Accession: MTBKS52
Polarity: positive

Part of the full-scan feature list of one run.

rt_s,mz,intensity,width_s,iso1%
972,101.506,9.1e0,4,-
973,548.512,4.4e1,10,-
973,674.651,4.1e1,3,-
973,619.590,3.7e1,3,-
973,512.515,3.2e1,4,-
973,560.518,2.7e1,3,-
973,102.128,1.7e1,3,-
973,504.434,1.6e1,5,-
973,660.635,4.1e1,11,-
973,597.590,3.5e1,4,-
973,586.529,2.8e1,7,-
973,544.467,1.8e1,3,-
973,714.646,1.7e1,7,-
973,728.590,1.1e1,4,-
974,310.315,4.5e1,5,-
974,616.573,4.5e1,21,-
974,659.600,1.9e1,5,-
974,696.608,1.0e1,5,-
974,501.393,7.1e0,3,-
974,562.518,4.3e1,3,-
974,581.581,4.2e1,16,-
974,385.293,3.4e1,5,-
974,678.674,2.6e1,4,-
974,521.488,1.7e1,3,-
974,149.022,1.5e1,4,-
975,646.619,5.1e1,9,-
975,524.509,3.9e1,3,-
975,143.963,3.6e1,5,-
975,548.507,3.5e1,3,-
975,603.547,3.3e1,4,-
975,245.883,1.4e1,4,-
975,671.569,9.1e0,3,-
975,692.676,2.7e1,3,-
975,663.462,2.3e1,5,-
975,443.328,2.2e1,4,-
975,335.275,1.3e1,4,-
975,124.086,1.2e1,9,-
975,393.305,1.0e1,6,-
976,538.533,5.0e1,4,-
976,690.670,4.1e1,5,-
976,551.523,3.4e1,4,-
976,541.551,2.5e1,8,-
976,649.654,2.1e1,3,-
976,619.417,1.6e1,4,-
976,660.494,1.2e1,5,-
976,215.127,1.0e1,5,-
976,595.596,5.2e1,12,-
976,579.555,4.4e1,15,-
976,574.517,3.8e1,10,-
976,658.617,3.4e1,3,-
976,640.565,2.2e1,6,-
976,484.393,2.0e1,4,-
976,186.983,1.9e1,5,-
976,519.451,1.9e1,5,-
976,145.954,1.2e1,7,-
977,660.646,3.6e1,5,-
977,509.480,2.2e1,8,-
977,492.441,1.6e1,4,-
977,500.513,1.4e1,10,-
977,576.540,5.4e1,16,-
977,593.572,4.7e1,8,-
977,184.984,4.3e1,7,-
977,563.520,4.0e1,8,-
977,581.572,3.8e1,9,-
977,700.658,2.9e1,4,-
977,612.515,2.6e1,5,-
978,102.131,2.6e1,4,-
978,533.471,2.1e1,4,-
978,113.017,1.8e1,8,-
978,654.679,1.7e1,4,-
978,630.583,4.9e1,10,-
978,548.513,4.2e1,3,-
978,577.543,3.9e1,12,-
978,510.491,3.5e1,11,-
978,645.607,2.8e1,8,-
978,556.444,2.5e1,12,-
978,718.700,2.0e1,8,-
978,186.979,1.8e1,6,-
978,726.698,1.3e1,4,-
978,705.728,9.3e0,3,-
979,602.563,4.9e1,6,-
979,647.618,3.2e1,4,-
979,313.243,2.3e1,3,-
979,673.617,2.1e1,6,-
979,217.106,2.0e1,8,-
979,223.994,1.8e1,4,-
979,102.091,1.8e1,7,-
979,470.471,1.8e1,8,-
979,445.315,2.7e1,5,-
979,656.605,2.7e1,3,-
979,443.332,2.5e1,4,-
979,535.492,2.4e1,4,-
979,487.358,1.8e1,5,-
980,536.517,3.8e1,3,-
980,678.664,3.7e1,6,-
980,143.959,2.9e1,6,-
980,583.597,2.9e1,6,-
980,617.568,2.6e1,5,-
980,651.659,2.3e1,10,-
980,394.338,1.0e1,6,-
